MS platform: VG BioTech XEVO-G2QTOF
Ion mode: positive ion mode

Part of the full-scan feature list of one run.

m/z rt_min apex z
325.139 3.29 7.8e2 -
158.003 3.29 4.9e2 -
423.181 3.29 4.8e2 -
707.177 3.29 4.5e2 1
165.051 3.30 3.7e2 -
182.081 3.30 5.4e2 -
111.020 3.30 5.3e2 -
127.075 3.30 3.5e2 -
423.183 3.31 5.6e2 -
709.188 3.31 7.9e2 -
177.055 3.31 6.8e2 -
594.252 3.31 3.6e2 1
186.956 3.31 3.7e2 -
478.653 3.31 1.0e3 -
165.054 3.32 5.8e2 -
578.254 3.32 4.3e2 -
147.044 3.32 8.8e2 -
186.954 3.32 4.6e2 -
293.120 3.33 7.2e2 -
356.103 3.33 4.2e2 -
169.977 3.33 4.0e2 -
291.176 3.33 4.2e2 -
353.091 3.33 3.8e2 -
469.146 3.33 5.2e2 -
225.077 3.34 7.3e2 -
707.196 3.34 4.0e2 -
291.184 3.34 3.5e2 -
195.065 3.34 9.5e2 -
291.173 3.35 5.1e2 -
209.150 3.35 3.9e2 -
517.127 3.35 3.6e2 -
709.189 3.35 6.3e2 -
130.966 3.35 5.8e2 -
408.638 3.35 4.1e2 2
197.117 3.36 4.0e2 -
469.649 3.36 4.5e2 -
697.170 3.36 4.0e2 -
707.184 3.36 5.2e2 -
175.149 3.36 4.3e2 -
186.957 3.36 5.1e2 -
182.986 3.36 3.5e2 -
209.157 3.36 4.3e2 -
747.193 3.37 4.5e2 1
195.068 3.37 4.4e2 -
578.260 3.37 1.1e3 -
655.200 3.37 3.9e2 -
409.021 3.37 4.1e2 -
450.042 3.38 4.6e2 -
747.182 3.38 4.3e2 -
191.143 3.38 3.9e2 -
408.015 3.38 6.0e2 -
515.121 3.38 6.2e2 -
710.201 3.38 3.8e2 -
747.162 3.38 3.7e2 -
209.154 3.38 4.9e2 -
1114.195 3.38 4.1e2 -
171.101 3.38 3.8e2 -
763.133 3.39 5.2e2 -
763.102 3.39 4.1e2 -
709.198 3.39 9.5e2 -
372.129 3.39 8.1e2 -
578.259 3.39 5.9e2 1
395.060 3.39 4.8e2 -
560.112 3.39 9.8e2 -
736.161 3.39 6.0e2 -
145.028 3.40 9.9e2 -
707.179 3.40 7.9e2 -
371.115 3.40 5.4e2 -
111.044 3.40 5.0e2 -
1117.178 3.40 3.5e2 -
1115.195 3.40 6.9e2 -
647.204 3.40 3.8e2 -
129.054 3.40 7.4e2 1
551.123 3.40 6.7e2 2
139.038 3.40 9.1e2 -
392.043 3.40 5.8e2 -
736.156 3.40 5.6e2 1
515.113 3.40 5.2e2 1
337.092 3.40 7.0e2 -
1114.186 3.40 4.4e2 -
558.104 3.40 4.2e2 2
175.061 3.40 1.0e3 -
1116.205 3.40 9.0e2 -
394.060 3.40 8.0e2 -
543.135 3.41 4.2e2 -
377.082 3.41 4.0e2 -
135.044 3.41 3.9e2 -
1118.219 3.41 3.9e2 -
399.149 3.41 3.5e2 -
551.131 3.41 5.7e2 -
601.079 3.41 4.6e2 -
408.012 3.41 4.6e2 -
762.117 3.41 8.7e2 -
736.169 3.41 4.3e2 -
470.152 3.41 5.7e2 1
1114.201 3.41 4.8e2 -
180.037 3.41 1.1e3 -
1117.216 3.41 6.6e2 -
209.155 3.42 4.9e2 -
371.124 3.42 4.6e2 -
158.003 3.42 3.6e2 -
762.097 3.42 6.1e2 -
288.019 3.42 5.3e2 -
450.050 3.42 3.6e2 -
470.158 3.42 3.7e2 -
710.218 3.43 3.6e2 -
731.183 3.43 5.4e2 -
478.152 3.43 4.7e2 2
175.074 3.44 4.8e2 -
342.137 3.44 3.7e2 -
478.147 3.44 6.6e2 -
354.097 3.44 5.8e2 -
158.003 3.44 4.1e2 -
478.652 3.45 4.4e2 2
643.168 3.45 3.8e2 -
707.175 3.45 5.7e2 -
393.051 3.46 4.1e2 -
177.053 3.46 4.6e2 -
95.085 3.46 6.1e2 -
440.108 3.46 4.5e2 -
119.086 3.47 5.6e2 -
611.162 3.47 9.6e2 -
123.080 3.47 6.9e2 -
113.060 3.47 5.9e2 -
190.131 3.47 5.4e2 -
388.203 3.47 4.4e2 -
341.144 3.47 5.3e2 -
353.095 3.47 3.7e2 -
209.149 3.47 8.6e2 -
147.117 3.47 8.5e2 -
436.101 3.47 4.3e2 -
400.220 3.47 8.4e2 -
179.144 3.47 8.0e2 -
369.192 3.47 5.8e2 -
325.070 3.48 9.4e2 -
165.127 3.48 7.9e2 -
595.157 3.48 7.0e2 -
432.265 3.48 4.6e2 -
343.090 3.48 4.5e2 -
421.163 3.48 4.5e2 -
130.963 3.48 4.0e2 -
596.172 3.48 5.0e2 1
611.155 3.48 4.9e2 -
164.042 3.49 6.1e2 -
179.141 3.49 6.0e2 -
400.211 3.49 4.3e2 -
421.147 3.49 8.9e2 -
400.219 3.49 6.7e2 -
432.257 3.49 3.9e2 -
325.079 3.50 3.9e2 -
355.099 3.50 1.1e3 -
421.153 3.51 6.0e2 -
709.209 3.51 5.8e2 1
169.980 3.51 4.0e2 -
110.017 3.51 3.6e2 -
432.262 3.51 3.5e2 -
535.149 3.51 4.0e2 -
459.206 3.51 3.6e2 -
233.086 3.51 1.0e3 1
592.309 3.51 5.4e2 -
215.074 3.51 4.0e2 -
592.297 3.51 9.0e2 -
709.194 3.51 6.2e2 -
340.108 3.52 9.5e2 -
149.093 3.52 6.0e2 -
165.054 3.52 5.0e2 -
707.185 3.52 3.7e2 -
433.111 3.52 8.2e2 1
604.261 3.52 4.3e2 -
340.113 3.53 1.1e3 -
433.116 3.53 5.8e2 -
165.057 3.53 4.0e2 -
707.176 3.53 3.9e2 -
433.118 3.54 5.5e2 1
451.121 3.54 3.6e2 -
627.169 3.54 3.8e2 -
186.956 3.54 3.7e2 -
359.171 3.55 7.7e2 -
609.172 3.56 3.8e2 -
216.123 3.56 5.9e2 -
355.104 3.56 1.0e3 -
173.133 3.56 4.1e2 -
175.148 3.56 8.2e2 -
169.978 3.56 3.7e2 -
111.020 3.57 4.8e2 -
709.205 3.57 5.1e2 -
203.140 3.58 4.3e2 -
207.138 3.58 7.7e2 -
337.090 3.58 4.8e2 -
158.006 3.58 3.8e2 -
709.195 3.58 4.7e2 -
186.958 3.58 4.6e2 -
197.122 3.58 3.6e2 -
241.159 3.59 4.3e2 -
355.102 3.59 1.0e3 -
345.135 3.59 6.1e2 -
401.154 3.60 4.9e2 1
803.206 3.60 4.2e2 -
169.980 3.60 3.7e2 -
241.164 3.60 5.4e2 -
186.957 3.60 4.7e2 -
401.161 3.61 8.1e2 -
130.966 3.61 5.5e2 -
128.950 3.61 4.4e2 -
648.212 3.61 3.6e2 -
665.251 3.62 3.5e2 -
128.952 3.63 4.4e2 -
182.984 3.63 4.6e2 -
935.242 3.63 3.6e2 -
191.142 3.63 3.6e2 -
648.221 3.64 3.8e2 -
666.224 3.64 8.0e2 1
393.081 3.67 4.7e2 -
636.247 3.67 6.2e2 -
534.199 3.67 3.7e2 -
449.108 3.67 7.6e2 -
935.248 3.67 6.5e2 -
110.020 3.67 5.7e2 -
625.161 3.68 7.1e2 -
373.069 3.68 5.8e2 -
182.985 3.68 4.0e2 -
935.233 3.68 8.1e2 -
465.102 3.69 7.9e2 -
625.149 3.69 5.0e2 1
209.150 3.69 3.9e2 -
111.020 3.70 4.9e2 -
434.201 3.70 4.0e2 -
934.267 3.70 1.0e3 -
225.148 3.70 3.7e2 -
935.261 3.71 6.4e2 -
178.056 3.71 5.0e2 1
128.106 3.71 3.5e2 -
918.236 3.71 4.9e2 -
549.164 3.71 4.4e2 -
549.175 3.72 5.8e2 1
705.223 3.72 4.9e2 -
189.128 3.73 4.2e2 -
934.218 3.73 7.0e2 -
373.068 3.73 6.9e2 -
612.175 3.73 3.8e2 -
158.006 3.73 3.8e2 -
919.269 3.73 3.6e2 -
110.021 3.74 5.7e2 -
612.161 3.74 7.1e2 1
169.974 3.75 3.6e2 -
517.132 3.75 8.5e2 -
935.257 3.76 4.0e2 -
391.076 3.76 5.3e2 -
189.129 3.76 4.3e2 -
169.976 3.76 4.2e2 -
325.076 3.76 3.7e2 -
110.018 3.76 4.4e2 -
242.178 3.77 5.4e2 -
517.137 3.77 7.3e2 -
449.111 3.77 5.1e2 -
434.151 3.77 3.9e2 -
705.242 3.77 5.8e2 -
355.106 3.77 4.3e2 -
365.134 3.77 6.7e2 -
295.104 3.77 4.8e2 -
189.125 3.77 5.2e2 -
549.175 3.77 3.9e2 -
448.109 3.77 3.6e2 -
191.145 3.78 3.6e2 -
226.169 3.78 4.4e2 -
137.096 3.79 9.1e2 -
145.050 3.79 3.7e2 -
110.022 3.79 3.5e2 -
501.092 3.79 3.5e2 -
917.270 3.80 5.6e2 -
412.226 3.80 4.3e2 -
359.167 3.80 4.1e2 -
177.055 3.80 4.2e2 -
572.277 3.80 5.3e2 -
917.235 3.80 1.0e3 -
325.067 3.81 4.0e2 -
377.129 3.81 3.6e2 -
165.054 3.81 7.7e2 1
359.171 3.81 9.0e2 1
110.021 3.81 4.6e2 -
154.990 3.82 4.0e2 -
651.223 3.82 3.5e2 -
986.299 3.83 5.6e2 1
359.167 3.83 6.4e2 -
533.259 3.83 7.7e2 -
110.019 3.83 5.2e2 -
209.153 3.84 9.3e2 -
371.202 3.84 7.1e2 -
283.061 3.84 6.8e2 -
355.105 3.84 4.6e2 -
986.329 3.84 4.0e2 -
837.293 3.84 3.9e2 -
209.158 3.84 6.0e2 -
933.238 3.84 5.9e2 -
917.239 3.84 4.8e2 1
533.266 3.84 4.3e2 -
148.050 3.84 5.5e2 -
158.000 3.84 4.1e2 -
325.072 3.85 6.3e2 -
227.115 3.85 5.7e2 2
622.267 3.85 9.7e2 1
209.152 3.85 8.6e2 -
836.295 3.85 6.8e2 -
186.957 3.85 4.6e2 -
932.234 3.86 5.5e2 1
227.117 3.86 5.5e2 -
169.977 3.86 5.3e2 -
325.066 3.86 5.0e2 -
301.622 3.86 3.9e2 -
518.141 3.86 3.5e2 -
607.147 3.86 3.5e2 -
365.138 3.86 4.8e2 -
517.138 3.86 8.3e2 -
572.271 3.86 8.2e2 1
189.127 3.86 5.6e2 -
284.132 3.86 5.0e2 -
572.281 3.87 5.4e2 1
387.204 3.87 5.4e2 -
632.219 3.87 6.9e2 -
226.150 3.87 4.2e2 -
112.017 3.87 3.8e2 -
1034.417 3.88 5.5e2 1
325.071 3.88 4.0e2 -
169.981 3.88 3.7e2 -
169.975 3.88 4.7e2 -
572.256 3.88 5.2e2 -
630.209 3.88 5.8e2 -
630.197 3.89 7.2e2 1
834.289 3.89 4.2e2 -
110.020 3.89 5.4e2 -
1034.398 3.89 5.9e2 1
130.965 3.89 5.7e2 -
182.985 3.89 3.6e2 -
632.218 3.89 1.1e3 -
158.002 3.90 5.5e2 -
1016.332 3.90 4.5e2 -
186.956 3.90 3.9e2 -
169.980 3.90 4.1e2 -
355.100 3.90 4.1e2 -
343.081 3.90 9.5e2 -
535.145 3.90 9.2e2 -
178.058 3.90 4.3e2 -
633.225 3.90 4.0e2 -
460.189 3.90 3.6e2 -
425.154 3.90 4.2e2 -
314.141 3.91 5.2e2 -
624.282 3.91 4.8e2 -
574.285 3.91 3.9e2 -
465.185 3.91 3.9e2 -
304.050 3.92 6.1e2 -
483.202 3.92 5.2e2 -
465.176 3.92 3.6e2 -
314.137 3.92 7.7e2 -
466.104 3.92 4.6e2 -
563.159 3.93 4.8e2 -
628.172 3.93 5.2e2 -
158.004 3.93 4.5e2 -
169.978 3.93 3.9e2 -
612.155 3.93 8.7e2 -
314.142 3.93 4.7e2 -
581.163 3.93 3.9e2 1
581.175 3.93 4.1e2 1
535.138 3.94 5.7e2 -
210.156 3.94 4.0e2 -
371.205 3.94 8.2e2 -
613.168 3.94 3.6e2 -
370.245 3.95 5.1e2 -
137.096 3.95 4.7e2 -
182.987 3.95 4.0e2 -
133.101 3.95 1.0e3 1
355.103 3.96 3.8e2 -
314.132 3.97 5.3e2 -
289.162 3.97 6.2e2 -
834.279 3.97 4.4e2 -
370.243 3.97 3.6e2 -
253.143 3.97 9.8e2 1
207.137 3.97 8.1e2 -
489.175 3.97 5.6e2 -
489.164 3.97 3.9e2 -
834.262 3.98 3.6e2 -
363.146 3.98 5.5e2 -
289.167 3.98 4.7e2 -
632.220 3.98 4.5e2 -
433.104 3.98 4.4e2 -
111.020 3.99 5.8e2 -
632.225 3.99 4.2e2 -
433.113 3.99 7.8e2 1
343.082 3.99 9.2e2 -
651.230 3.99 6.3e2 -
535.147 4.00 3.7e2 1
344.144 4.00 3.8e2 -
227.162 4.00 3.7e2 -
225.147 4.00 3.6e2 -
582.171 4.00 5.8e2 -
533.258 4.00 3.7e2 -
489.171 4.00 4.0e2 -
611.163 4.01 3.8e2 -
207.139 4.01 5.7e2 -
210.154 4.01 3.5e2 -
449.113 4.01 3.7e2 -
